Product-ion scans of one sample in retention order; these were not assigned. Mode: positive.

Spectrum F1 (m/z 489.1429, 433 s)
strong (>30%): 410.1039 428.1143 443.1384 446.1245 461.1489
medium (5-30%): 179.0013 181.0860 327.0539 342.0786 360.0898 382.1101 395.0781 400.1171 425.1281

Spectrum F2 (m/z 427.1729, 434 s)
strong (>30%): 159.0411 427.1726
medium (5-30%): 160.0446 189.0520 245.0780 412.1479
weak (<5%): 112.9224 142.8125 142.8248 190.0571 278.2722 301.0373 391.9426 397.1226

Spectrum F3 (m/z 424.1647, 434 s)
strong (>30%): 181.0859
medium (5-30%): 137.0595 182.0894 183.0914
weak (<5%): 138.0632

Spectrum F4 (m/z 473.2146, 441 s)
strong (>30%): 189.0521 473.2160
medium (5-30%): 190.0606 204.0753 458.1925
weak (<5%): 99.9870 179.0128 187.1225 233.9328 443.1652

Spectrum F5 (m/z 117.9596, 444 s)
strong (>30%): 58.0649 59.0727
weak (<5%): 76.9327 94.9433

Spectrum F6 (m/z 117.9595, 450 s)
strong (>30%): 58.0649 59.0727
weak (<5%): 76.9326

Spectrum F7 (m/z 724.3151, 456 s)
strong (>30%): 360.0951 522.1507
medium (5-30%): 296.0963 315.0605
weak (<5%): 283.0857 327.1139 361.1653 489.1702

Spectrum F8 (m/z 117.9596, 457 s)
strong (>30%): 58.0649 59.0727
weak (<5%): 76.9327 94.9432

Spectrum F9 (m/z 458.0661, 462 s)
strong (>30%): 135.0440 192.9947 236.9848
medium (5-30%): 160.0518 194.9740 208.9898 223.9771 231.0106 275.0007 280.0036
weak (<5%): 117.0697 220.9900 247.0058 261.9926

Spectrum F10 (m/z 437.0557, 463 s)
strong (>30%): 194.9735 260.9845 284.0132 312.0085
medium (5-30%): 194.1145 207.9811 212.9841 217.9887 232.9901 245.9984 260.9533 283.0058 340.0396
weak (<5%): 278.9949

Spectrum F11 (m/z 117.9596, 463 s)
strong (>30%): 58.0649 59.0727
weak (<5%): 76.9327

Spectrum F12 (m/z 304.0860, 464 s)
strong (>30%): 180.8879 208.8830 226.8937
medium (5-30%): 162.8776 190.8725
weak (<5%): 92.9330 113.0596 179.0015 197.8909 231.8970 294.7312

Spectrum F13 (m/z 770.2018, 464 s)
strong (>30%): 135.0447 313.0181 382.0531 516.0900
medium (5-30%): 245.9997 309.1135 351.0332 381.0451 395.0612 396.0688 412.0638 418.0739 531.1140 534.1022

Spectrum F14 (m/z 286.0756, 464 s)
strong (>30%): 160.9910 179.0016 197.0121
medium (5-30%): 127.0064 145.0173 248.0355
weak (<5%): 81.8897 103.8561 202.0165 212.0777 216.0106

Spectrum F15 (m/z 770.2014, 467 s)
strong (>30%): 135.0434 313.0152 382.0491 516.0854 522.1415
medium (5-30%): 351.0302 360.0889 363.0295 381.0414 395.0571 396.0652 412.0599 418.0699 531.1087

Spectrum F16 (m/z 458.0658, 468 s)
strong (>30%): 135.0438 136.0473 192.9945 193.9976 236.9848 237.9880
medium (5-30%): 160.0516 161.0552 194.9738 195.9772 208.9897 209.9933 223.9765 281.0070

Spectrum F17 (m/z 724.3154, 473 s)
strong (>30%): 360.0955 522.1506
medium (5-30%): 296.0956 315.0611 327.1145
weak (<5%): 251.0741 283.0867 301.1837 316.2197 489.1681 536.6775 617.0223

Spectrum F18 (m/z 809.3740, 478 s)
strong (>30%): 135.0439 181.0859
medium (5-30%): 133.0647 163.0753 166.0624 201.0907 207.1016 233.1175 338.1508 354.1457 369.1693
weak (<5%): 187.0754 195.1014 247.1329

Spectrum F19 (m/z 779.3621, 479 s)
strong (>30%): 135.0439 181.0861
medium (5-30%): 133.0648 151.0754 163.0754 166.0625 177.0913 187.0756 201.0911 207.1019 233.1178 338.1518 354.1465 369.1703

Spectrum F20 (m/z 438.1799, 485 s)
strong (>30%): 181.0857 182.0891 183.0912
medium (5-30%): 151.0751 152.0785
weak (<5%): 153.0807

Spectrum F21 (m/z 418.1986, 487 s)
strong (>30%): 181.0857 182.0899
medium (5-30%): 151.0751 152.0788 167.0697 169.0857 170.0891 183.0973
weak (<5%): 138.0669 139.0723 168.0737 177.0907 178.0944 219.1000

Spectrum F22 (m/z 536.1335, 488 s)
strong (>30%): 181.0861 206.0938 249.1124
medium (5-30%): 151.0754 190.0989 191.0703 221.1175 455.0786 457.0940
weak (<5%): 169.0860 182.0936 219.1018 266.9954 427.0843

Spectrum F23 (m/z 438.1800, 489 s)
strong (>30%): 181.0854 182.0889 183.0910
medium (5-30%): 151.0749 152.0783
weak (<5%): 153.0805

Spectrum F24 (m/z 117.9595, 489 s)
strong (>30%): 58.0648 59.0727
medium (5-30%): 76.9326
weak (<5%): 59.9299 94.9432 95.0488

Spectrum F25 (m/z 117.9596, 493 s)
strong (>30%): 58.0648 59.0727
medium (5-30%): 76.9326
weak (<5%): 94.9432

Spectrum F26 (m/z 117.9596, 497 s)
strong (>30%): 58.0649 59.0727
medium (5-30%): 76.9326
weak (<5%): 59.9300 94.9433

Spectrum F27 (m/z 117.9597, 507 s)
strong (>30%): 58.0652 59.0730
weak (<5%): 76.9330 94.9437

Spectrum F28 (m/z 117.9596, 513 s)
strong (>30%): 58.0649 59.0727
medium (5-30%): 76.9327
weak (<5%): 59.9300 94.9431 95.0488

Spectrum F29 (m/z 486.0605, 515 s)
strong (>30%): 135.0437 192.9944 236.9845
medium (5-30%): 131.0487 165.0550 166.0624 189.0910 194.9736 203.0705 208.9893 313.0151 341.0110 356.0345
weak (<5%): 153.0551

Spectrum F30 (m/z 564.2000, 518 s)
strong (>30%): 135.0439
medium (5-30%): 149.0596 151.0753 161.0596 367.0854 385.0960 397.0969 399.1116 411.0539 415.1064
weak (<5%): 133.0647 173.0599 323.1276 383.0585

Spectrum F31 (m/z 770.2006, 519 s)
strong (>30%): 135.0438 276.0080 277.0158 352.0386 414.0758
medium (5-30%): 191.9865 207.9817 231.0101 247.0053 279.0316 295.0264 366.0543 382.0497 412.0602

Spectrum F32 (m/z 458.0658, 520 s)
strong (>30%): 135.0437 207.9815
medium (5-30%): 84.9594 136.0495 151.0748 173.0597 187.0749 191.9867 221.9607 225.9919 352.0407 382.1047 400.1150 440.1109

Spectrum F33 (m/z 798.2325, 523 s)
strong (>30%): 135.0440 151.0753 208.9898 293.0475 378.0549 381.0420 396.0657 428.0918
medium (5-30%): 176.0834 277.0165 311.0580 368.0699 410.0812 426.0764

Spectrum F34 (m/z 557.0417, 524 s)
strong (>30%): 135.0438 151.0752 398.1039
medium (5-30%): 220.9058 315.0545 342.1597 375.9561 416.1146 481.0266 499.0374
weak (<5%): 92.0466 333.7310 450.1617

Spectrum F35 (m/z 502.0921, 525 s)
strong (>30%): 135.0438 206.0938 249.1125
medium (5-30%): 181.0864 191.0702 219.1020 221.1176
weak (<5%): 188.0835 190.0990 218.0932 222.0892 384.1581 391.0249 395.0582

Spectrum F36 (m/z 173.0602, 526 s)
strong (>30%): 55.9342
medium (5-30%): 71.9289 72.9368 73.9446 90.9473 96.9607 99.0029 105.9344 107.9501 113.9634 114.9711 115.0539 122.0189 128.9505

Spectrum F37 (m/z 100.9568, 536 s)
strong (>30%): 59.0601
medium (5-30%): 58.0287 60.0442 70.0366

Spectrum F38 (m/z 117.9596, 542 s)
strong (>30%): 58.0649 59.0727
medium (5-30%): 76.9326
weak (<5%): 59.9299 94.9432

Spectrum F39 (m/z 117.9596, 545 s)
strong (>30%): 58.0648 59.0727
medium (5-30%): 76.9327
weak (<5%): 59.9300 94.9432 95.0487

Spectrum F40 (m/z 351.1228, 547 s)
strong (>30%): 135.0446 149.0604 161.0604 165.0555 179.0713 191.0713
medium (5-30%): 131.0497 133.0653 173.0608 185.0608 199.0764 203.0714 263.1085 293.1196

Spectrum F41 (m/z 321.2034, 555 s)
strong (>30%): 131.0492 135.0441 149.0597 161.0597
medium (5-30%): 103.0543 173.0599 185.0599 233.0964 261.1826 263.1068 291.1020
weak (<5%): 135.1168 205.1012 261.0914

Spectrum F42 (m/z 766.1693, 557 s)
strong (>30%): 135.0439 276.0083 277.0160 362.0233 380.0344 412.0605
medium (5-30%): 160.0517 191.9866 207.9817 295.0268 334.0286 352.0391 394.0502 410.0456

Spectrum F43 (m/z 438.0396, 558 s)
strong (>30%): 148.0513 207.9817 225.9924 231.9818 239.9718 249.9926 304.0738 362.0246 364.0038 366.0191 380.0360 394.0155
medium (5-30%): 221.9611 338.0240

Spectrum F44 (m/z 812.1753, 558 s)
strong (>30%): 135.0438 203.0700 276.0079 277.0158 362.0227 380.0338 412.0600
medium (5-30%): 160.0516 207.9818 295.0262 334.0278 352.0381 394.0510 410.0446

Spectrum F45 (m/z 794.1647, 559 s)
strong (>30%): 135.0437 203.0701 362.0234 380.0345
medium (5-30%): 160.0519 173.0594 306.0891 334.0284 338.1144 364.0016 364.0456 392.0336 394.0144 410.0464

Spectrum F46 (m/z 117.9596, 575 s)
strong (>30%): 58.0652 59.0730
medium (5-30%): 76.9331
weak (<5%): 59.9303 94.9438 95.0493

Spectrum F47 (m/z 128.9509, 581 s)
strong (>30%): 69.0444
medium (5-30%): 55.9341 69.9336 70.9415
weak (<5%): 55.0541 116.0159

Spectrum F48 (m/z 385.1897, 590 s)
strong (>30%): 98.9751 116.9857 134.9964 297.1741 339.1842
medium (5-30%): 84.9596 135.0441 140.0015 211.1007 229.1111 253.1111 279.1636 295.1585 321.1745

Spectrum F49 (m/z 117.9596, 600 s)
strong (>30%): 58.0649 59.0727
medium (5-30%): 76.9327
weak (<5%): 59.9300 94.9431 95.0488

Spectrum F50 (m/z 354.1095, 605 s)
strong (>30%): 135.0440
medium (5-30%): 78.0462 131.0492 136.0518 162.0676 173.0599
weak (<5%): 103.0542 143.0492 148.0520 160.0520 161.0598 187.0756 192.0420 218.0579

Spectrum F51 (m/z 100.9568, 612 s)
strong (>30%): 59.0602
medium (5-30%): 58.0286 60.0441
weak (<5%): 97.0985

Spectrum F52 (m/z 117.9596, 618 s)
strong (>30%): 58.0649 59.0727
medium (5-30%): 76.9326
weak (<5%): 59.9300 94.9432 95.0487

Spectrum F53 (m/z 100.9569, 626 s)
strong (>30%): 59.0601
medium (5-30%): 58.0285 60.0441
weak (<5%): 55.0541

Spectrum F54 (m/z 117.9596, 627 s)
strong (>30%): 58.0648 59.0727
medium (5-30%): 76.9326
weak (<5%): 59.9300 94.9431 95.0488

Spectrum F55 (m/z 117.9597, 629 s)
strong (>30%): 58.0649 59.0727
medium (5-30%): 76.9327
weak (<5%): 59.9300 94.9432 95.0488

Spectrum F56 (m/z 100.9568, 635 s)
strong (>30%): 59.0601
medium (5-30%): 60.0441
weak (<5%): 58.0286 68.0088

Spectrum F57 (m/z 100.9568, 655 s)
strong (>30%): 59.0601
medium (5-30%): 60.0441
weak (<5%): 58.0285 59.0317

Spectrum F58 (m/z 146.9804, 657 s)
strong (>30%): 64.9274
medium (5-30%): 79.0544 105.9542 123.9648
weak (<5%): 78.9972 95.0495 97.0079 105.0703 106.0655 124.0155 132.0688

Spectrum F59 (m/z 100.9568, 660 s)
strong (>30%): 59.0601
medium (5-30%): 60.0441
weak (<5%): 58.0286 58.0648

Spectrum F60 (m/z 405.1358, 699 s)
strong (>30%): 115.9638
medium (5-30%): 128.0002 130.9998 133.9743 140.0000 142.9999 145.0156 155.0365 159.0304 173.0457 181.0531 211.0986 213.9310 231.9417

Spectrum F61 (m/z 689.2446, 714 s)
strong (>30%): 527.1572 539.1924 602.2375 615.2088
medium (5-30%): 455.1727 483.1658 510.1633 537.1736 540.1962 541.1758 555.1859 557.2045 600.1865 643.2010

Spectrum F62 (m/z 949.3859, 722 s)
strong (>30%): 575.2639 727.3113
medium (5-30%): 491.2439 547.2736 573.2508 633.2688 653.2800 681.2897 699.3160 709.2960 755.3092 759.3389 769.3270 787.3282

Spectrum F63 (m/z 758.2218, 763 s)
strong (>30%): 149.0447 281.0514 299.0620 344.9758 359.0281
medium (5-30%): 91.0570 167.0554 221.0848 225.0431 239.0952 285.0106 341.0181 355.0705 415.0368

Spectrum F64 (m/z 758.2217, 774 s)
strong (>30%): 149.0443 281.0513 299.0616 344.9757 359.0275
medium (5-30%): 91.0568 167.0547 221.0841 225.0426 239.0943 285.0094 341.0172 355.0692 415.0357

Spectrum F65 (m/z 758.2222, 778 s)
strong (>30%): 149.0445 225.0429 281.0509 299.0617 344.9756 359.0278
medium (5-30%): 91.0569 167.0553 221.0843 239.0947 285.0102 341.0175 355.0689 415.0380

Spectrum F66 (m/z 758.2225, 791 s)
strong (>30%): 149.0444 225.0428 281.0515 299.0617 344.9759 359.0278
medium (5-30%): 91.0569 167.0550 221.0842 239.0947 285.0094 341.0172 355.0695 415.0374

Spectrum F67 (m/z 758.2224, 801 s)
strong (>30%): 149.0448 221.0846 225.0431 281.0512 299.0618 344.9758 359.0279
medium (5-30%): 91.0572 167.0555 239.0952 285.0099 341.0176 355.0700 415.0362

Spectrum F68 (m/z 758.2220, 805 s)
strong (>30%): 149.0448 281.0511 299.0617 344.9759 359.0277
medium (5-30%): 91.0573 167.0555 221.0844 225.0431 239.0949 285.0096 341.0175 355.0692 415.0355

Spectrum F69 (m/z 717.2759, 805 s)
strong (>30%): 585.2432 586.2460 643.2490
medium (5-30%): 483.1745 527.1645 528.1660 529.2151 539.1998 540.2021 557.2433 629.2326 630.2771 658.2687 671.2493

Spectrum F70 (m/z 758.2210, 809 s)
strong (>30%): 149.0445 221.0844 225.0429 281.0512 299.0616 344.9759 359.0277
medium (5-30%): 91.0570 167.0551 239.0950 285.0096 341.0175 355.0694 415.0353

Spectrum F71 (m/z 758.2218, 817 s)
strong (>30%): 149.0445 167.0551 221.0843 225.0428 281.0515 299.0618 300.0627 344.9761 359.0281 360.0282
medium (5-30%): 91.0569 239.0950 282.0523 345.9761

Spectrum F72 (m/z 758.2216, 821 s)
strong (>30%): 149.0446 281.0515 299.0619 344.9761 359.0282
medium (5-30%): 91.0571 167.0554 221.0844 225.0430 239.0952 285.0098 341.0177 355.0698 415.0371

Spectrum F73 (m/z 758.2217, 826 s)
strong (>30%): 91.0571 149.0448 167.0555 221.0847 225.0430 281.0523 299.0622 300.0632 301.0602 344.9768 359.0284 360.0279 361.0266
medium (5-30%): 346.9745

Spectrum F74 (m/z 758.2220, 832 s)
strong (>30%): 149.0447 225.0431 281.0516 299.0618 344.9760 359.0281
medium (5-30%): 91.0572 167.0554 221.0847 239.0952 285.0099 341.0179 355.0696 415.0370

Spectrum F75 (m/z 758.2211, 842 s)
strong (>30%): 149.0448 221.0844 225.0430 281.0511 299.0615 344.9755 359.0274
medium (5-30%): 91.0572 167.0554 239.0949 285.0096 341.0172 355.0690 415.0357

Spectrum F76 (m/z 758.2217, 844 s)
strong (>30%): 149.0448 225.0432 281.0518 299.0619 344.9761 359.0282
medium (5-30%): 91.0572 167.0554 221.0846 239.0952 285.0101 341.0179 355.0697 415.0368

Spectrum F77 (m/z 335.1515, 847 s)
strong (>30%): 130.9997 139.0049 140.9841 142.9997 151.0047 154.9996 156.9789 157.0153 169.0156 170.9947 174.9896 185.0104 189.0051
medium (5-30%): 166.9996

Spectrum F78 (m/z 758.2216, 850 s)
strong (>30%): 149.0449 281.0517 299.0619 344.9760 359.0280
medium (5-30%): 91.0573 167.0555 221.0847 225.0432 239.0952 285.0099 341.0176 355.0695 415.0361

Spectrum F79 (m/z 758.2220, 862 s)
strong (>30%): 149.0447 167.0553 221.0843 225.0429 281.0512 299.0615 300.0622 344.9755 359.0274 360.0280
medium (5-30%): 91.0571 239.0946 282.0518 345.9760

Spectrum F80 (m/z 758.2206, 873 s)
strong (>30%): 149.0448 221.0845 225.0431 281.0516 299.0620 344.9762 359.0281
medium (5-30%): 91.0572 167.0555 239.0952 285.0101 341.0180 355.0695 415.0368

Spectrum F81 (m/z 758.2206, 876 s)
strong (>30%): 91.0571 149.0447 167.0552 221.0849 225.0430 281.0519 282.0519 299.0620 300.0629 301.0596 346.9742 359.0277 360.0283 361.0264

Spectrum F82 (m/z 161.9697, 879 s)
strong (>30%): 73.0282 127.0179 147.0878 147.1039
medium (5-30%): 56.9136 59.9300 132.0815

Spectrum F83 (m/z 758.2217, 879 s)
strong (>30%): 149.0447 221.0844 225.0431 281.0515 282.0521 299.0619 300.0625 344.9760 359.0280 360.0285
medium (5-30%): 91.0571 167.0554 239.0952 345.9766

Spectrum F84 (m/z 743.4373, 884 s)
strong (>30%): 465.2200 519.3039
medium (5-30%): 85.0297 243.0880 247.1361 335.2647 581.3894
weak (<5%): 95.0867 109.1021 563.3770

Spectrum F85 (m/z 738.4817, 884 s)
strong (>30%): 91.0554 93.0710 95.0866 147.1189 171.1195 207.1411 281.1796 335.2629
medium (5-30%): 105.0712 107.0869 119.0870 121.1028 161.1345 541.3963

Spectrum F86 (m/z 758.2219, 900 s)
strong (>30%): 149.0449 221.0847 225.0433 281.0518 299.0620 344.9762 359.0283
medium (5-30%): 91.0573 167.0556 239.0954 285.0102 341.0180 355.0696 415.0369

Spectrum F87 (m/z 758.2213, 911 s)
strong (>30%): 149.0448 225.0430 281.0514 299.0617 344.9759 359.0279
medium (5-30%): 91.0572 167.0554 221.0845 239.0951 285.0099 341.0178 355.0694 415.0364

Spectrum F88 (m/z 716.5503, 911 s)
strong (>30%): 89.0607 133.0876
medium (5-30%): 87.0450 177.1149

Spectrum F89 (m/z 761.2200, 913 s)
strong (>30%): 593.2748
medium (5-30%): 91.0573 149.0448 167.0555 221.0847 281.0519 282.0526 299.0621 300.0626 301.0598 359.0281 360.0286 361.0260 533.2540

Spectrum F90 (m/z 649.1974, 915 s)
strong (>30%): 489.1577 516.1411 589.1740
medium (5-30%): 81.8668 269.0688 363.1966 473.9704 487.1023 497.1813 517.1444 532.1755
weak (<5%): 82.9272

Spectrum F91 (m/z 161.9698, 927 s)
strong (>30%): 73.0285 127.0187 129.0390 146.0974 147.0878 147.1048

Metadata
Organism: Piper nigrum
Method: Orbitrap ID-X, LC-MS/MS
Study: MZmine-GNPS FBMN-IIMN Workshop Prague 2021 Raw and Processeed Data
